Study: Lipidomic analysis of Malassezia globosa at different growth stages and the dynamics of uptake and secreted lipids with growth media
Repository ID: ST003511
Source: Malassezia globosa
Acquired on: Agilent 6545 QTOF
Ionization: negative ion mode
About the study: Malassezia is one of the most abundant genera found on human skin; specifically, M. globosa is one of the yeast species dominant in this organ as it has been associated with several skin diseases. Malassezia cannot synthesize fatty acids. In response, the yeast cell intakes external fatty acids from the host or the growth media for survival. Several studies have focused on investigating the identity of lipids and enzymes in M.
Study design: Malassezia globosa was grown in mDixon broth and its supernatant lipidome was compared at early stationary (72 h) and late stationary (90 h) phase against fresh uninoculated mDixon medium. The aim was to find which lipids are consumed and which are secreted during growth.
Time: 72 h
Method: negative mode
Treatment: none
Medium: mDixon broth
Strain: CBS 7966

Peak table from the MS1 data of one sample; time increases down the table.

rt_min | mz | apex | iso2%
24.18 | 299.045 | 1.4e3 | -
24.18 | 1679.390 | 1.4e3 | -
24.18 | 190.004 | 1.3e3 | -
24.18 | 373.064 | 1.3e3 | -
24.18 | 403.105 | 1.1e3 | -
24.18 | 374.111 | 9.1e2 | -
24.18 | 1605.372 | 8.9e2 | -
24.18 | 451.316 | 8.7e2 | -
24.19 | 764.603 | 1.8e3 | -
24.19 | 173.061 | 1.7e3 | -
24.19 | 289.109 | 1.6e3 | -
24.19 | 277.055 | 1.6e3 | -
24.19 | 303.055 | 1.3e3 | -
24.19 | 304.108 | 1.3e3 | -
24.19 | 260.008 | 1.1e3 | -
24.19 | 263.058 | 9.8e2 | -
24.19 | 261.005 | 1.5e3 | -
24.19 | 117.000 | 1.2e3 | -
24.19 | 172.065 | 1.2e3 | -
24.20 | 1824.431 | 1.9e3 | -
24.20 | 1678.393 | 1.4e3 | -
24.20 | 174.007 | 1.3e3 | -
24.20 | 317.107 | 1.1e3 | -
24.20 | 1604.373 | 1.1e3 | -
24.20 | 1829.427 | 9.5e2 | -
24.20 | 177.001 | 9.2e2 | -
24.20 | 204.017 | 2.0e3 | -
24.20 | 1826.431 | 1.9e3 | -
24.20 | 313.218 | 1.6e3 | -
24.20 | 146.013 | 1.2e3 | -
24.21 | 275.057 | 1.6e3 | -
24.21 | 216.054 | 1.4e3 | -
24.21 | 160.008 | 1.0e3 | -
24.22 | 567.381 | 1.6e3 | -
24.22 | 608.465 | 9.1e2 | -
24.23 | 129.054 | 1.1e3 | -
24.23 | 415.308 | 2.0e3 | -
24.23 | 1827.430 | 1.8e3 | -
24.23 | 1530.353 | 9.7e2 | -
24.23 | 443.320 | 8.8e2 | -
24.24 | 203.017 | 1.4e3 | -
24.24 | 399.294 | 1.3e3 | -
24.24 | 225.026 | 2.0e3 | -
24.25 | 1676.393 | 1.2e3 | -
24.25 | 503.318 | 1.2e3 | -
24.25 | 1952.472 | 9.2e2 | 91
24.25 | 460.333 | 1.6e3 | -
24.26 | 462.333 | 9.4e2 | -
24.26 | 271.987 | 8.9e2 | -
24.26 | 488.363 | 9.8e2 | -
24.27 | 157.014 | 1.6e3 | -
24.27 | 502.364 | 1.3e3 | -
24.28 | 462.314 | 1.2e3 | -
24.28 | 559.314 | 1.1e3 | -
24.28 | 543.315 | 9.6e2 | -
24.28 | 511.317 | 8.8e2 | -
24.28 | 132.868 | 1.6e3 | -
24.28 | 414.311 | 1.6e3 | -
24.28 | 472.384 | 9.0e2 | -
24.29 | 412.313 | 1.4e3 | -
24.29 | 475.315 | 1.3e3 | -
24.29 | 221.155 | 1.1e3 | -
24.29 | 177.002 | 1.5e3 | -
24.30 | 1647.987 | 1.1e3 | -
24.30 | 500.365 | 1.9e3 | -
24.30 | 163.003 | 1.0e3 | -
24.31 | 530.321 | 1.3e3 | -
24.31 | 770.623 | 1.0e3 | -
24.31 | 587.363 | 9.4e2 | -
24.32 | 493.340 | 1.0e3 | -
24.32 | 586.365 | 8.9e2 | -
24.33 | 428.307 | 1.4e3 | -
24.33 | 255.234 | 1.3e3 | -
24.33 | 769.623 | 1.2e3 | -
24.33 | 116.921 | 1.1e3 | -
24.33 | 414.327 | 1.0e3 | -
24.33 | 142.925 | 9.8e2 | -
24.33 | 463.326 | 9.0e2 | -
24.34 | 399.312 | 1.8e3 | -
24.34 | 756.628 | 1.4e3 | -
24.34 | 490.319 | 9.8e2 | -
24.34 | 1053.888 | 1.6e3 | -
24.34 | 528.453 | 1.2e3 | -
24.35 | 265.148 | 1.5e3 | -
24.35 | 516.324 | 1.5e3 | -
24.35 | 462.331 | 1.1e3 | -
24.35 | 721.455 | 9.6e2 | -
24.36 | 462.315 | 1.7e3 | -
24.36 | 460.334 | 1.6e3 | -
24.36 | 1027.868 | 1.3e3 | -
24.36 | 471.333 | 1.2e3 | -
24.37 | 502.319 | 9.7e2 | -
24.38 | 430.306 | 1.3e3 | -
24.39 | 239.076 | 1.1e3 | -
24.39 | 1981.460 | 1.1e3 | -
24.39 | 309.175 | 1.1e3 | -
24.39 | 1456.336 | 8.8e2 | -
24.40 | 164.005 | 1.2e3 | -
24.40 | 308.042 | 1.1e3 | -
24.40 | 132.996 | 9.6e2 | -
24.40 | 216.054 | 1.6e3 | -
24.40 | 246.065 | 1.2e3 | -
24.40 | 389.108 | 9.0e2 | -
24.41 | 102.005 | 1.8e3 | -
24.41 | 289.109 | 1.3e3 | -
24.41 | 161.003 | 1.1e3 | -
24.41 | 175.057 | 1.1e3 | -
24.41 | 299.260 | 1.1e3 | -
24.41 | 390.106 | 9.2e2 | -
24.41 | 305.103 | 1.9e3 | -
24.41 | 303.055 | 1.8e3 | -
24.41 | 276.058 | 1.6e3 | -
24.41 | 146.991 | 1.3e3 | -
24.41 | 317.106 | 1.2e3 | -
24.41 | 263.058 | 1.2e3 | -
24.41 | 279.049 | 1.1e3 | -
24.41 | 129.054 | 9.9e2 | -
24.41 | 391.102 | 9.8e2 | -
24.42 | 304.107 | 1.7e3 | -
24.42 | 117.000 | 1.3e3 | -
24.42 | 608.463 | 1.1e3 | -
24.42 | 403.106 | 1.0e3 | -
24.42 | 374.111 | 9.4e2 | -
24.43 | 713.622 | 1.8e3 | -
24.43 | 202.002 | 1.4e3 | -
24.43 | 404.103 | 1.3e3 | -
24.43 | 1602.374 | 1.2e3 | -
24.43 | 477.237 | 1.1e3 | -
24.43 | 405.100 | 1.0e3 | -
24.43 | 685.546 | 9.7e2 | -
24.43 | 177.001 | 9.1e2 | -
24.43 | 201.056 | 1.9e3 | -
24.43 | 288.112 | 1.8e3 | -
24.43 | 147.009 | 1.8e3 | -
24.43 | 247.062 | 1.5e3 | -
24.43 | 1177.785 | 1.3e3 | -
24.43 | 221.156 | 1.0e3 | -
24.43 | 383.318 | 9.6e2 | -
24.43 | 731.624 | 9.1e2 | -
24.43 | 1073.915 | 8.9e2 | -
24.44 | 479.288 | 1.2e3 | -
24.44 | 193.049 | 9.2e2 | -
24.44 | 297.244 | 9.1e2 | -
24.44 | 261.005 | 1.1e3 | -
24.44 | 701.585 | 9.3e2 | -
24.45 | 202.019 | 1.1e3 | -
24.45 | 443.320 | 8.8e2 | -
24.45 | 421.227 | 8.8e2 | -
24.46 | 514.325 | 1.5e3 | -
24.46 | 755.534 | 1.2e3 | -
24.46 | 168.836 | 9.5e2 | -
24.46 | 1751.412 | 1.7e3 | -
24.46 | 1603.374 | 1.4e3 | -
24.46 | 357.013 | 1.0e3 | -
24.47 | 143.901 | 2.0e3 | -
24.47 | 1749.411 | 9.7e2 | -
24.48 | 755.624 | 1.2e3 | -
24.48 | 1601.373 | 8.7e2 | -
24.48 | 390.105 | 1.3e3 | -
24.48 | 118.997 | 1.2e3 | -
24.48 | 213.017 | 8.8e2 | -
24.49 | 1750.411 | 1.3e3 | -
24.49 | 462.312 | 1.2e3 | -
24.49 | 158.976 | 1.1e3 | -
24.49 | 1752.410 | 1.6e3 | 61
24.49 | 412.312 | 1.2e3 | -
24.49 | 297.154 | 1.0e3 | -
24.49 | 175.873 | 9.3e2 | -
24.49 | 502.323 | 9.2e2 | -
24.50 | 515.322 | 1.9e3 | -
24.50 | 299.045 | 1.7e3 | -
24.50 | 473.366 | 1.1e3 | -
24.50 | 593.130 | 9.3e2 | -
24.51 | 428.307 | 1.1e3 | -
24.51 | 756.626 | 1.0e3 | -
24.51 | 462.321 | 9.5e2 | -
24.51 | 373.064 | 1.4e3 | -
24.51 | 309.175 | 1.2e3 | -
24.51 | 530.321 | 1.0e3 | -
24.52 | 500.366 | 1.6e3 | -
24.53 | 1677.391 | 2.0e3 | -
24.53 | 448.316 | 9.2e2 | -
24.53 | 169.834 | 8.8e2 | -
24.53 | 444.354 | 8.7e2 | -
24.53 | 475.315 | 1.4e3 | -
24.53 | 503.322 | 1.3e3 | -
24.53 | 414.328 | 1.2e3 | -
24.54 | 1529.353 | 1.1e3 | -
24.54 | 531.317 | 1.1e3 | -
24.54 | 1527.355 | 1.0e3 | -
24.54 | 462.331 | 8.8e2 | -
24.55 | 223.044 | 1.1e3 | -
24.55 | 299.202 | 9.1e2 | -
24.56 | 114.005 | 1.8e3 | -
24.56 | 405.100 | 1.4e3 | -
24.56 | 477.236 | 9.1e2 | -
24.56 | 375.108 | 8.7e2 | -
24.56 | 272.985 | 1.5e3 | -
24.56 | 374.110 | 1.4e3 | -
24.56 | 146.012 | 1.3e3 | -
